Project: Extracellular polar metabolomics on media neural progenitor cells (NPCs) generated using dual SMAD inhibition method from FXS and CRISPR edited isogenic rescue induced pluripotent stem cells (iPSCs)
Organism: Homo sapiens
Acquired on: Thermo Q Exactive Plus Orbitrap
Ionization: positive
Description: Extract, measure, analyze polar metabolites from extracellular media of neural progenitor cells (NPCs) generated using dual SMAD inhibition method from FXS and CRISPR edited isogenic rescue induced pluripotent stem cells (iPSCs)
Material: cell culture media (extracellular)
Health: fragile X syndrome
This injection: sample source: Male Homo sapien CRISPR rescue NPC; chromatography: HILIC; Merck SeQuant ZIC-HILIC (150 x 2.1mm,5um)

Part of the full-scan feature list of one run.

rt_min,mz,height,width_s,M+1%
7.76,195.080,1.9e6,11,8
7.76,125.071,1.3e6,17,-
7.81,74.061,7.5e6,10,4
7.81,102.055,7.3e6,13,4
7.81,127.087,1.9e6,10,8
7.81,195.113,1.9e6,31,12
7.81,212.139,1.1e6,53,-
7.81,230.150,1.0e6,53,-
7.81,231.134,1.0e6,35,-
7.81,177.102,8.4e5,20,-
7.81,250.093,7.4e5,34,-
7.81,384.089,5.8e5,13,18
7.81,213.090,5.5e5,10,-
7.83,88.076,1.1e7,14,-
7.83,83.061,3.1e6,7,-
7.83,184.097,5.2e5,14,-
7.83,128.118,4.7e5,35,-
7.86,156.077,1.7e8,17,7
7.86,106.086,3.9e6,16,6
7.86,95.061,2.7e6,23,6
7.86,140.118,2.6e6,37,-
7.86,157.074,2.0e6,16,7
7.86,131.118,1.5e6,9,-
7.86,166.097,9.7e5,23,13
7.86,202.107,6.0e5,11,-
7.88,110.071,5.2e7,16,6
7.88,111.055,1.1e7,13,5
7.88,220.108,1.9e6,20,-
7.88,93.045,1.8e6,17,6
7.88,112.087,1.6e6,23,-
7.88,126.103,1.5e6,33,10
7.88,202.097,1.2e6,21,-
7.88,212.103,5.7e5,13,-
7.88,166.086,5.1e5,13,-
7.88,198.087,4.9e5,9,-
7.90,178.058,2.8e6,18,6
7.90,156.083,1.3e6,17,-
7.90,82.053,5.2e5,16,-
7.93,130.050,7.6e5,4,-
7.93,158.081,7.5e5,23,-
